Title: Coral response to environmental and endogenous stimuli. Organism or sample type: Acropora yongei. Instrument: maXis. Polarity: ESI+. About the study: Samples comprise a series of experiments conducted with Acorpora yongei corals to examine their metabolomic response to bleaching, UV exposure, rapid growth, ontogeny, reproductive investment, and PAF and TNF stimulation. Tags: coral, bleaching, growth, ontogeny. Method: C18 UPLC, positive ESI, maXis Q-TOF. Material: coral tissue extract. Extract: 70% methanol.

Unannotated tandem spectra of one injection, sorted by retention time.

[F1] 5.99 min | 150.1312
93.068,2.7%
103.052,2.3%
107.072,2.4%
107.087,3.3%
108.076,2.4%
115.057,2.5%
118.066,2.6%
119.073,2.8%
120.081,14.5%
121.087,2.9%
134.097,47.8%
135.105,100.0%
136.109,15.6%
148.115,4.5%

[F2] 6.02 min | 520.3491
104.109,15.2%
135.002,7.3%
150.971,7.3%
184.075,100.0%
185.079,10.1%
222.149,10.3%
235.124,7.5%
333.015,7.6%
420.876,7.2%
422.866,9.8%
424.472,11.4%
451.504,9.4%
459.267,6.9%
459.305,6.9%

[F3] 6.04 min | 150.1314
106.065,5.6%
107.072,6.0%
108.077,2.6%
119.077,2.6%
120.080,22.0%
122.096,5.4%
131.116,2.6%
134.098,58.0%
134.141,3.4%
135.105,100.0%
136.109,13.0%
138.974,3.0%
147.162,2.6%
148.112,5.0%

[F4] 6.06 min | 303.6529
91.053,68.5%
107.012,26.1%
111.046,26.1%
112.991,26.6%
117.066,28.6%
124.999,46.5%
158.039,27.0%
180.962,36.5%
184.076,100.0%
210.059,29.1%
212.238,70.9%
236.089,28.6%
240.098,39.4%
241.109,43.6%

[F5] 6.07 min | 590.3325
145.105,11.8%
146.982,100.0%
234.148,11.4%
385.271,23.5%
386.276,29.1%
387.290,21.3%
405.296,28.5%
406.290,11.2%
407.256,69.5%
408.259,20.9%
423.071,11.2%
437.769,11.6%
531.251,51.8%
532.253,24.3%

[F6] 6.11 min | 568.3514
104.107,46.6%
173.079,5.7%
184.074,100.0%
185.077,19.6%
225.170,6.2%
232.928,6.3%
339.122,6.3%
404.875,6.2%
425.842,5.6%
507.246,9.9%
508.251,6.9%
550.326,8.8%
566.319,8.4%
568.346,11.8%

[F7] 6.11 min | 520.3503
104.107,22.0%
105.110,7.6%
125.000,7.7%
184.073,100.0%
185.075,9.9%
258.118,6.4%
263.087,7.2%
295.155,5.8%
296.120,5.8%
301.062,6.8%
362.854,5.5%
395.982,6.1%
502.321,6.5%
504.324,9.6%

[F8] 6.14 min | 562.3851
104.107,100.0%
132.103,90.7%
133.106,47.3%
146.980,44.2%
173.076,41.1%
178.104,39.5%
238.151,38.8%
251.124,43.4%
296.158,54.3%
321.127,41.9%
341.895,56.6%
461.333,38.8%
477.859,44.2%
507.249,69.8%

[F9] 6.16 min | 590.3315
104.106,18.3%
117.071,14.1%
133.069,18.1%
146.979,20.2%
207.990,15.0%
245.093,17.6%
387.292,13.4%
405.301,13.1%
412.171,13.6%
429.827,13.1%
531.250,100.0%
532.255,28.9%
533.248,16.4%
533.331,16.7%

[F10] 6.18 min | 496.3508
118.048,8.8%
139.007,10.2%
184.073,100.0%
185.075,8.2%
186.078,7.8%
236.153,8.7%
236.934,9.0%
259.949,8.7%
261.089,7.8%
289.138,11.2%
293.131,10.0%
326.006,10.8%
348.914,10.7%
407.205,8.0%

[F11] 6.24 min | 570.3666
104.107,25.9%
120.969,11.5%
125.000,13.5%
146.984,29.1%
158.966,13.7%
184.074,100.0%
184.112,18.6%
185.079,22.9%
292.890,14.5%
307.160,11.7%
387.293,12.2%
455.849,12.0%
568.351,16.9%
570.366,17.5%

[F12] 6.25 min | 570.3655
104.108,48.3%
105.114,5.9%
146.980,7.0%
159.116,4.1%
184.074,100.0%
185.078,14.1%
185.124,4.4%
199.056,4.3%
216.142,4.2%
258.109,6.6%
387.281,11.1%
388.299,5.0%
441.190,4.2%
552.347,6.9%

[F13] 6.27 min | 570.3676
93.079,7.4%
98.987,16.7%
104.107,47.8%
181.031,7.6%
184.074,100.0%
185.078,20.6%
189.166,8.5%
208.005,7.7%
254.190,8.4%
258.114,12.9%
260.055,9.0%
387.291,23.5%
509.263,7.9%
552.356,14.2%

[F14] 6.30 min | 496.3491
98.981,5.4%
104.108,48.8%
105.109,10.1%
124.999,10.6%
184.074,100.0%
185.078,13.2%
186.078,5.8%
211.015,5.7%
236.146,5.5%
248.124,5.6%
258.124,7.2%
321.255,5.4%
478.323,9.1%
479.339,5.4%

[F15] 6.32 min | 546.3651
104.108,91.9%
124.999,16.1%
146.983,27.6%
184.075,100.0%
185.079,28.9%
191.178,15.8%
249.191,15.1%
295.186,14.8%
339.107,15.3%
363.187,15.6%
413.287,14.6%
437.182,14.6%
457.287,22.4%
528.351,14.3%

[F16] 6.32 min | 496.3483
104.106,34.7%
134.998,12.1%
184.075,100.0%
185.083,10.2%
218.978,12.7%
236.150,72.3%
237.157,10.6%
238.803,10.4%
247.000,14.2%
418.792,11.2%
437.198,15.5%
453.226,12.5%
480.368,25.2%
496.343,10.6%

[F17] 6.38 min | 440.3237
114.054,6.3%
116.995,5.7%
173.076,5.8%
214.927,6.6%
240.266,6.2%
266.149,5.9%
266.284,100.0%
267.289,23.9%
277.150,7.6%
284.296,21.2%
357.144,13.0%
365.266,10.8%
421.288,5.8%
428.965,6.4%

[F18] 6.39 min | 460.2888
120.967,11.9%
136.931,7.6%
164.008,6.8%
176.993,78.7%
177.993,6.4%
195.007,20.7%
261.955,6.6%
312.942,6.2%
337.268,12.5%
399.220,27.5%
400.227,8.3%
417.238,100.0%
418.243,9.6%
419.245,6.9%

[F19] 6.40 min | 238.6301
119.963,20.9%
136.931,62.8%
154.942,100.0%
156.949,21.9%
164.963,23.3%
172.951,21.6%
174.943,20.6%
179.148,21.3%
181.167,22.3%
183.068,22.3%
192.956,33.2%
212.984,18.3%
215.032,18.3%
217.079,21.9%

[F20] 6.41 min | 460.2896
120.968,13.7%
146.001,14.0%
155.073,9.3%
176.993,70.9%
177.999,19.3%
178.993,8.5%
195.005,15.2%
319.260,8.5%
337.268,13.5%
352.885,9.0%
375.163,8.7%
396.668,9.6%
417.238,100.0%
418.240,24.6%

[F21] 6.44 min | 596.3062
110.020,9.7%
120.966,14.3%
137.096,3.9%
146.981,7.4%
161.996,4.7%
207.999,100.0%
209.003,7.4%
389.305,32.9%
390.309,9.9%
411.287,4.7%
429.310,4.5%
492.260,4.2%
509.265,9.0%
535.286,4.8%

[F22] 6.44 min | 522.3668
104.108,35.3%
125.002,15.5%
135.004,10.4%
161.963,9.6%
184.073,100.0%
199.039,14.4%
211.075,7.8%
289.057,8.7%
377.971,10.1%
395.488,8.0%
433.298,12.3%
469.236,7.8%
476.246,9.5%
477.263,9.5%

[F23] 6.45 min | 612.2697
139.077,17.0%
210.971,18.2%
223.965,27.4%
281.154,22.6%
365.239,20.8%
389.226,24.2%
466.769,17.0%
498.238,18.6%
507.220,100.0%
508.218,20.8%
510.001,19.2%
525.227,49.0%
526.231,47.2%
561.263,17.6%

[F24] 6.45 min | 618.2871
121.097,16.1%
179.110,18.5%
203.176,19.8%
212.097,16.6%
216.994,31.7%
221.983,17.9%
226.945,17.9%
240.106,19.3%
258.907,16.9%
413.263,15.3%
513.228,15.6%
531.243,100.0%
532.248,79.2%
533.247,24.8%

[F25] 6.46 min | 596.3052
110.025,5.4%
120.967,24.7%
146.983,27.4%
154.088,5.6%
203.156,5.6%
208.000,100.0%
209.002,10.4%
210.005,5.2%
389.307,36.1%
390.313,16.3%
391.050,6.2%
411.282,14.6%
509.260,15.8%
535.282,12.9%

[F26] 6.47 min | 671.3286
239.089,6.6%
283.019,100.0%
283.116,7.3%
284.026,23.4%
303.193,6.3%
389.304,30.3%
389.352,7.2%
390.307,7.2%
391.310,7.7%
446.140,6.6%
484.836,7.6%
507.298,7.0%
508.227,6.5%
524.817,6.3%

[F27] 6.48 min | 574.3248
93.071,5.1%
107.089,5.0%
109.064,5.7%
121.104,5.1%
133.103,7.4%
135.118,10.3%
143.091,5.2%
168.006,8.6%
173.023,6.2%
175.150,5.1%
184.073,51.3%
387.294,4.9%
389.306,100.0%
390.307,24.2%

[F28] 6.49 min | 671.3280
107.972,17.1%
216.989,21.9%
217.176,21.3%
283.020,100.0%
314.207,20.6%
333.284,21.3%
389.308,39.4%
390.311,21.3%
422.854,20.2%
491.245,18.1%
531.228,17.8%
583.127,18.1%
608.739,18.5%
609.750,20.6%

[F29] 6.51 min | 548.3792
104.115,15.2%
125.000,15.5%
184.075,100.0%
185.079,33.6%
207.110,15.2%
228.040,13.8%
245.121,14.2%
273.264,15.0%
333.273,14.0%
357.156,13.3%
365.305,15.0%
407.308,26.6%
509.271,19.6%
530.357,15.5%

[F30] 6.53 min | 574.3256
104.108,22.8%
106.050,18.0%
119.086,9.0%
155.011,14.0%
173.021,38.1%
184.073,68.7%
189.165,9.0%
203.180,14.4%
297.258,11.0%
315.269,21.1%
389.305,100.0%
390.310,43.2%
402.303,13.2%
572.372,10.0%

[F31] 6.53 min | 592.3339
208.000,18.3%
333.279,13.2%
351.281,18.5%
389.305,23.4%
407.316,100.0%
408.309,34.1%
408.315,13.9%
491.274,15.3%
507.212,14.2%
509.264,28.5%
525.228,24.5%
526.237,15.5%
535.268,22.5%
536.279,12.6%

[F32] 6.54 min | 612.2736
158.963,14.6%
208.001,68.7%
339.170,16.2%
347.184,13.8%
407.319,30.0%
507.218,84.6%
508.215,25.1%
525.227,100.0%
526.225,30.0%
527.240,15.4%
548.237,22.2%
567.011,16.7%
596.369,19.6%
609.343,15.1%

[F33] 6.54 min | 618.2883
184.075,15.9%
198.977,28.9%
216.986,34.9%
234.997,22.7%
263.196,17.6%
266.006,15.4%
313.093,18.1%
363.096,17.0%
508.824,17.8%
513.239,43.8%
531.247,100.0%
532.250,31.1%
533.246,36.2%
596.316,17.0%

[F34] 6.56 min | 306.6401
104.105,24.7%
118.921,31.6%
136.930,100.0%
154.942,64.3%
172.953,23.1%
192.960,67.1%
194.975,21.5%
210.068,20.6%
210.969,82.9%
222.108,26.0%
228.978,69.6%
263.096,29.7%
268.013,32.6%
283.124,26.3%

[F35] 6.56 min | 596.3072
176.994,8.1%
189.986,9.3%
195.004,8.9%
207.998,37.7%
389.305,23.9%
390.315,12.3%
408.321,12.5%
411.292,10.9%
429.302,17.7%
491.250,18.4%
492.259,11.9%
509.265,100.0%
510.265,50.9%
535.277,8.2%

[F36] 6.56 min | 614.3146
146.985,30.0%
208.000,100.0%
295.118,19.9%
378.428,19.9%
407.311,19.9%
429.308,20.2%
507.222,73.4%
508.220,60.8%
525.235,41.7%
526.232,19.6%
531.246,29.4%
553.287,31.4%
554.288,26.0%
612.386,21.3%

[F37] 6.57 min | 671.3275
147.118,18.9%
267.010,21.2%
283.022,87.2%
283.947,20.2%
332.928,15.1%
354.157,19.2%
357.051,16.7%
429.292,24.0%
491.175,15.7%
491.246,23.1%
507.222,20.2%
509.263,16.3%
518.073,16.0%
671.323,100.0%

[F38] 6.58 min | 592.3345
110.027,7.6%
159.121,7.0%
184.074,100.0%
195.008,7.2%
223.165,7.5%
279.171,7.2%
291.192,8.7%
333.273,7.4%
351.290,10.1%
389.301,8.4%
407.313,65.0%
408.323,13.9%
445.258,7.5%
509.274,34.3%

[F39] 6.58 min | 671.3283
135.005,48.0%
249.185,62.2%
265.006,100.0%
265.140,62.2%
283.018,61.2%
362.888,52.0%
389.294,89.8%
411.303,59.2%
421.227,55.1%
429.287,52.0%
450.836,53.1%
491.250,75.5%
553.319,50.0%
669.065,67.4%

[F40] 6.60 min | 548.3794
104.109,40.3%
175.143,13.2%
184.074,100.0%
202.986,13.0%
216.063,15.6%
333.286,23.1%
334.324,14.9%
347.070,17.0%
365.306,19.1%
410.900,14.1%
434.917,13.0%
459.308,22.6%
530.356,18.6%
548.378,14.9%

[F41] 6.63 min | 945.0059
107.970,49.6%
135.007,27.5%
174.054,21.4%
191.079,46.6%
353.218,33.6%
514.113,22.1%
542.795,26.0%
559.808,51.9%
648.872,41.2%
675.899,29.0%
735.694,35.1%
758.715,22.1%
871.970,37.4%
944.998,100.0%

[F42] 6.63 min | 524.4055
124.052,17.8%
219.090,18.4%
236.150,100.0%
237.158,15.4%
333.175,16.6%
344.095,17.8%
364.182,14.5%
395.476,22.9%
414.276,17.5%
421.226,17.5%
506.381,14.5%
507.396,17.5%
508.411,15.7%
522.294,19.0%

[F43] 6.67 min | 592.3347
104.109,14.6%
106.049,10.3%
173.021,18.3%
184.073,94.9%
260.058,12.5%
333.280,43.5%
334.282,15.1%
389.311,18.3%
407.316,100.0%
408.321,29.0%
487.282,17.2%
505.291,22.4%
506.302,11.6%
590.382,18.0%

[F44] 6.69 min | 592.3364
104.108,13.6%
173.022,30.0%
184.071,24.3%
258.114,18.5%
333.275,85.3%
334.281,19.5%
384.791,11.9%
389.303,19.6%
407.316,100.0%
408.317,41.6%
420.313,28.2%
473.318,16.4%
487.281,27.5%
505.296,29.4%

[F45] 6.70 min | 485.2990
120.085,16.9%
175.003,15.6%
175.029,14.1%
267.899,21.2%
269.125,15.0%
331.219,19.0%
372.911,14.1%
392.012,15.3%
441.014,15.3%
460.192,18.1%
465.544,14.4%
483.285,14.7%
483.362,16.0%
485.292,100.0%

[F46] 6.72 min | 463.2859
267.234,52.1%
277.956,64.3%
294.906,62.3%
332.049,56.1%
352.175,49.0%
353.288,51.0%
362.880,55.1%
373.200,54.1%
377.893,57.1%
405.247,51.0%
417.920,51.0%
419.264,51.0%
460.773,63.3%
461.295,100.0%

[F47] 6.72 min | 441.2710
131.068,47.6%
235.136,71.9%
266.851,46.6%
275.017,51.5%
334.997,46.6%
337.891,54.4%
369.235,55.4%
371.173,100.0%
372.170,47.6%
383.305,47.6%
419.142,46.6%
438.260,48.5%
439.181,50.5%
439.222,49.5%

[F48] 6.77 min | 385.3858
189.164,9.4%
195.036,11.1%
202.077,14.9%
223.103,11.5%
232.926,10.5%
237.115,8.3%
243.113,8.7%
264.982,12.6%
291.200,11.1%
317.014,9.2%
324.326,100.0%
325.330,29.4%
326.330,10.0%
341.226,9.4%

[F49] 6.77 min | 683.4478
107.970,67.2%
149.022,77.6%
155.113,61.2%
178.126,79.1%
219.131,82.1%
273.143,79.1%
295.156,100.0%
364.916,73.2%
367.650,86.6%
373.158,91.1%
437.844,65.7%
441.174,67.2%
569.298,65.7%
663.395,74.7%

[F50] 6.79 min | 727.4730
132.984,7.0%
133.085,5.9%
247.219,8.3%
270.983,5.8%
333.138,7.9%
379.148,6.2%
409.876,6.2%
413.247,7.1%
480.311,6.3%
533.989,5.7%
542.271,6.7%
662.744,5.6%
687.147,8.7%
727.463,100.0%

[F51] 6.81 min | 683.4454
133.010,69.6%
158.968,46.8%
211.162,100.0%
350.187,53.2%
352.941,45.6%
407.210,60.8%
461.132,83.6%
479.082,55.7%
483.115,50.6%
506.286,78.5%
514.784,49.4%
516.909,48.1%
521.743,48.1%
607.850,50.6%

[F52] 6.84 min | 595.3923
121.101,77.8%
184.077,88.9%
207.996,100.0%
300.989,76.4%
301.145,77.8%
365.919,63.9%
389.966,70.8%
390.323,77.8%
400.868,69.4%
410.206,72.2%
419.211,68.1%
493.816,68.1%
511.277,65.2%
573.293,76.4%

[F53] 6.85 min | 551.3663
125.020,29.8%
135.000,36.7%
184.075,100.0%
251.118,42.0%
270.334,43.6%
271.315,28.7%
315.110,28.2%
321.141,34.6%
332.235,29.3%
356.866,30.3%
363.946,37.2%
378.288,28.2%
548.931,30.9%
549.378,34.6%

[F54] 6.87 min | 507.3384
155.065,87.5%
220.937,87.5%
239.080,80.3%
241.919,78.5%
278.965,89.3%
297.008,89.3%
335.273,83.9%
345.118,91.0%
388.893,94.6%
431.334,78.5%
433.184,100.0%
487.341,83.9%
492.371,80.3%
505.292,91.0%

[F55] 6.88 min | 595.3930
177.166,87.1%
180.108,74.3%
208.005,98.6%
226.948,95.7%
270.315,82.9%
298.922,84.3%
351.171,72.8%
383.287,100.0%
391.300,72.8%
432.319,80.0%
448.974,72.8%
462.814,68.5%
496.820,72.8%
536.351,68.5%

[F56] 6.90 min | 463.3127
123.941,74.6%
186.091,83.6%
199.096,91.1%
220.932,100.0%
232.941,70.2%
339.184,77.6%
376.923,80.6%
383.158,83.6%
391.221,71.6%
393.207,89.6%
400.112,77.6%
401.175,70.2%
419.173,89.6%
437.185,70.2%

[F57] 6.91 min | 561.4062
195.004,100.0%
235.170,55.8%
240.924,53.8%
280.170,54.8%
310.917,57.7%
329.173,63.5%
363.218,55.8%
366.299,73.1%
391.209,54.8%
419.179,55.8%
475.330,58.6%
477.227,90.4%
477.298,53.8%
509.237,58.6%

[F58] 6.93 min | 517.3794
154.053,10.4%
187.032,11.5%
216.921,7.6%
337.848,8.1%
343.136,9.7%
358.877,11.4%
375.117,10.6%
401.163,7.7%
414.847,8.3%
416.149,10.3%
427.816,9.7%
433.085,8.1%
453.298,8.3%
517.373,100.0%

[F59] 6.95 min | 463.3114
155.011,15.0%
222.229,4.6%
224.070,5.0%
239.961,4.7%
277.173,5.5%
283.880,5.9%
294.317,45.4%
331.216,4.6%
337.175,4.7%
348.922,4.8%
392.284,4.8%
435.156,4.7%
438.832,4.7%
463.305,100.0%

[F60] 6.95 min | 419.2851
171.065,41.4%
210.065,47.5%
222.900,58.6%
245.059,45.4%
249.930,44.5%
293.140,100.0%
307.156,55.5%
312.910,48.5%
319.073,52.5%
332.848,54.6%
360.160,58.6%
361.184,55.5%
364.228,43.4%
391.150,47.5%

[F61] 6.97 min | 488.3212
120.967,5.3%
145.998,13.6%
176.993,79.3%
179.003,6.9%
195.004,7.5%
249.188,7.1%
365.302,21.3%
365.971,5.5%
366.298,7.3%
371.163,5.4%
427.261,14.5%
445.271,100.0%
446.274,41.7%
471.260,6.5%

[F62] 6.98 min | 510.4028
104.108,100.0%
111.119,6.7%
125.001,10.8%
167.982,28.4%
171.165,6.5%
184.074,28.1%
231.088,7.9%
262.903,6.0%
292.685,6.9%
294.315,6.5%
449.245,28.6%
449.404,6.6%
507.337,8.0%
508.331,12.3%

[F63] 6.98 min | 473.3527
109.100,97.4%
143.026,60.3%
150.012,74.4%
202.060,79.5%
203.988,57.7%
218.945,100.0%
224.976,64.1%
225.080,57.7%
316.040,73.1%
320.920,55.1%
337.116,70.5%
369.205,78.2%
394.317,69.2%
471.302,53.8%

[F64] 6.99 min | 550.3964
104.108,34.5%
167.995,15.5%
179.972,14.4%
184.073,100.0%
185.080,14.7%
237.110,17.2%
323.192,18.1%
368.329,14.7%
401.239,16.4%
443.231,16.7%
461.235,28.0%
461.419,18.1%
479.249,59.9%
504.280,37.3%

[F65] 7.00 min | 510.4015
98.985,6.2%
104.108,100.0%
125.001,17.4%
167.980,12.6%
184.074,49.1%
333.204,6.1%
361.313,5.8%
378.807,5.7%
449.243,19.1%
449.324,6.4%
451.237,7.3%
458.892,5.4%
507.316,5.7%
508.330,7.5%

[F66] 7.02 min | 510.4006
104.107,100.0%
124.999,13.2%
166.066,13.9%
184.074,46.7%
209.082,10.9%
219.034,11.8%
315.924,11.4%
449.240,13.6%
450.240,11.1%
451.309,12.0%
507.330,16.2%
508.328,23.8%
508.359,12.5%
510.395,28.2%

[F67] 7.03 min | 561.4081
200.956,78.2%
220.941,68.0%
221.077,71.7%
281.073,65.4%
300.230,68.0%
310.910,76.9%
366.304,68.0%
380.867,62.8%
427.816,66.6%
476.320,75.6%
504.358,82.0%
523.254,62.8%
558.400,76.9%
559.327,100.0%

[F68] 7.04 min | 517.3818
123.038,91.2%
155.016,98.2%
207.138,93.0%
237.010,89.4%
239.166,66.7%
259.099,70.2%
275.159,79.0%
324.026,72.0%
415.264,94.8%
423.812,100.0%
435.324,94.8%
441.223,77.2%
470.185,79.0%
515.335,64.9%

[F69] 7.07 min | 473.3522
135.005,6.4%
200.961,7.7%
223.129,7.1%
268.128,7.8%
283.062,6.5%
295.125,6.4%
310.167,6.9%
354.884,7.2%
375.765,6.5%
389.204,8.1%
405.255,8.2%
405.296,6.3%
428.838,7.4%
473.347,100.0%

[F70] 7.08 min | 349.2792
107.074,16.9%
119.051,18.2%
119.084,21.3%
123.082,44.6%
137.099,17.2%
147.113,22.6%
179.144,100.0%
180.148,38.8%
181.156,19.8%
193.170,17.2%
196.970,17.2%
201.167,17.8%
236.074,20.1%
242.164,17.2%

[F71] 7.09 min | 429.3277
136.052,64.4%
140.966,42.3%
153.131,47.1%
158.967,48.1%
197.090,51.0%
267.014,42.3%
296.186,48.1%
297.046,65.4%
311.293,100.0%
319.848,45.2%
342.237,61.5%
392.426,48.1%
401.255,44.2%
427.326,44.2%

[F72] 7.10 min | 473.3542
107.970,25.1%
144.002,9.0%
207.070,8.6%
213.069,11.2%
228.016,10.2%
257.031,10.0%
265.183,8.8%
292.902,13.5%
293.172,9.0%
306.891,8.4%
345.855,9.8%
405.240,9.4%
456.214,9.4%
473.348,100.0%

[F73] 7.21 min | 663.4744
135.009,79.0%
153.055,92.0%
184.068,71.0%
300.921,93.6%
305.175,83.9%
335.146,71.0%
385.171,74.2%
397.183,77.4%
403.307,87.1%
405.159,95.2%
440.872,72.6%
465.858,80.7%
466.782,100.0%
468.857,90.4%

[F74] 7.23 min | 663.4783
107.966,13.4%
135.003,18.3%
309.190,16.1%
313.164,14.2%
338.221,12.1%
373.900,12.4%
385.168,13.2%
491.260,12.4%
517.308,14.2%
528.059,11.0%
571.104,12.4%
571.304,17.5%
597.994,11.6%
663.472,100.0%

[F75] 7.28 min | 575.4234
234.925,8.1%
240.911,7.1%
253.105,7.3%
258.875,7.6%
263.125,6.8%
378.819,6.8%
389.923,6.5%
390.328,7.3%
392.820,7.2%
417.254,7.7%
428.912,8.4%
441.140,7.6%
552.813,7.5%
575.417,100.0%

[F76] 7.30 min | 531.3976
139.074,100.0%
171.105,61.8%
206.094,77.6%
210.185,60.5%
250.172,63.2%
262.928,64.5%
276.133,81.6%
327.146,67.1%
330.973,77.6%
360.915,78.9%
367.193,67.1%
371.157,68.4%
372.853,80.3%
498.492,80.3%

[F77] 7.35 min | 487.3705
137.096,54.7%
147.111,57.8%
176.996,59.8%
202.012,49.5%
227.974,47.4%
259.096,52.6%
282.002,46.4%
291.158,50.5%
367.187,78.3%
369.193,59.8%
385.198,59.8%
404.783,100.0%
406.871,70.1%
413.142,52.6%

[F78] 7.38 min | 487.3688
117.071,38.8%
158.966,39.7%
187.114,33.6%
226.954,42.2%
229.075,46.6%
262.938,37.9%
351.858,33.6%
367.191,100.0%
368.201,66.4%
385.206,33.6%
395.183,57.8%
399.455,54.3%
411.804,37.1%
464.356,35.3%

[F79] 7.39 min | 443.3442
121.099,88.7%
135.002,79.0%
137.092,77.4%
151.069,87.1%
203.108,71.0%
220.938,79.0%
222.936,83.9%
242.911,72.5%
253.147,100.0%
261.134,82.2%
344.971,79.0%
367.135,82.2%
371.165,87.1%
437.195,77.4%

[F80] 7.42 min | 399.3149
129.888,86.1%
156.133,69.5%
163.153,79.2%
194.939,43.1%
201.162,55.6%
249.056,43.1%
309.162,44.4%
311.282,45.8%
313.160,54.2%
343.232,87.5%
357.193,70.9%
368.849,47.2%
371.039,51.4%
397.219,100.0%

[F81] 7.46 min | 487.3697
135.118,81.4%
179.102,81.4%
185.042,100.0%
200.953,71.2%
217.126,62.7%
236.918,88.1%
255.056,79.6%
260.893,69.5%
274.902,69.5%
317.220,81.4%
356.998,81.4%
370.916,84.7%
380.871,69.5%
383.173,91.5%

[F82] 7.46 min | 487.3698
140.072,68.2%
150.976,84.9%
251.127,90.9%
284.860,75.8%
291.862,98.5%
305.919,83.4%
337.881,71.2%
350.899,71.2%
361.805,69.7%
382.823,100.0%
411.251,71.2%
427.191,86.4%
441.219,66.7%
485.239,75.8%

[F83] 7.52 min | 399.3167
133.980,41.7%
151.152,56.5%
160.016,43.5%
161.030,42.6%
180.078,45.2%
183.117,40.9%
197.112,43.5%
219.066,40.9%
223.062,51.3%
239.040,45.2%
300.051,49.6%
341.180,100.0%
342.174,41.7%
397.421,56.5%

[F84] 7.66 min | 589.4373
158.963,78.5%
194.936,72.2%
203.108,75.9%
235.129,100.0%
253.089,54.4%
257.155,65.8%
265.098,68.4%
371.874,54.4%
396.885,75.9%
407.321,58.3%
453.209,57.0%
467.268,75.9%
472.855,65.8%
496.832,74.7%

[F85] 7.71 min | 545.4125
109.102,79.2%
135.002,65.3%
139.046,93.0%
145.023,76.4%
148.000,72.2%
195.100,100.0%
271.140,59.7%
324.893,63.9%
328.884,69.4%
332.888,65.3%
363.859,61.1%
386.476,84.7%
447.849,80.6%
490.827,80.6%

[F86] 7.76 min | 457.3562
178.028,14.9%
199.219,8.6%
213.066,10.8%
238.966,9.6%
304.935,8.8%
321.020,9.0%
323.138,10.4%
331.078,10.4%
341.070,11.9%
373.223,13.3%
379.241,8.6%
397.318,10.0%
455.296,17.6%
457.349,100.0%

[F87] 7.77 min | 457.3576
124.045,97.0%
126.952,93.9%
132.987,84.8%
191.178,72.7%
284.907,77.3%
295.186,80.3%
313.216,93.9%
331.227,77.3%
339.324,75.7%
344.878,74.3%
359.148,74.3%
397.235,86.4%
435.278,100.0%
455.216,86.4%

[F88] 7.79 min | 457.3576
121.101,59.1%
128.976,53.5%
142.057,83.1%
207.064,59.1%
246.004,77.4%
323.142,70.4%
324.868,69.0%
333.222,74.6%
364.258,69.0%
387.306,53.5%
393.191,60.6%
400.868,85.9%
416.039,100.0%
455.309,46.5%

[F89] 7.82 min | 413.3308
137.091,67.6%
140.956,62.0%
155.068,87.3%
224.910,95.7%
236.073,63.4%
239.064,70.4%
241.053,80.2%
242.092,78.9%
285.253,94.4%
295.210,78.9%
313.200,100.0%
325.331,67.6%
345.210,63.4%
345.240,63.4%

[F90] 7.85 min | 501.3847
95.088,70.2%
158.966,82.1%
210.970,71.7%
226.954,92.5%
243.911,74.6%
296.909,70.2%
328.877,82.1%
334.881,100.0%
338.324,67.2%
341.078,80.6%
344.882,80.6%
431.322,68.7%
443.295,77.6%
485.345,82.1%

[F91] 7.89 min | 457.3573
137.052,78.7%
203.060,86.9%
203.111,80.3%
210.016,75.4%
236.958,100.0%
250.941,77.0%
272.916,85.2%
273.923,93.4%
274.912,77.0%
295.111,75.4%
313.202,88.5%
350.198,82.0%
387.181,91.8%
421.215,85.2%
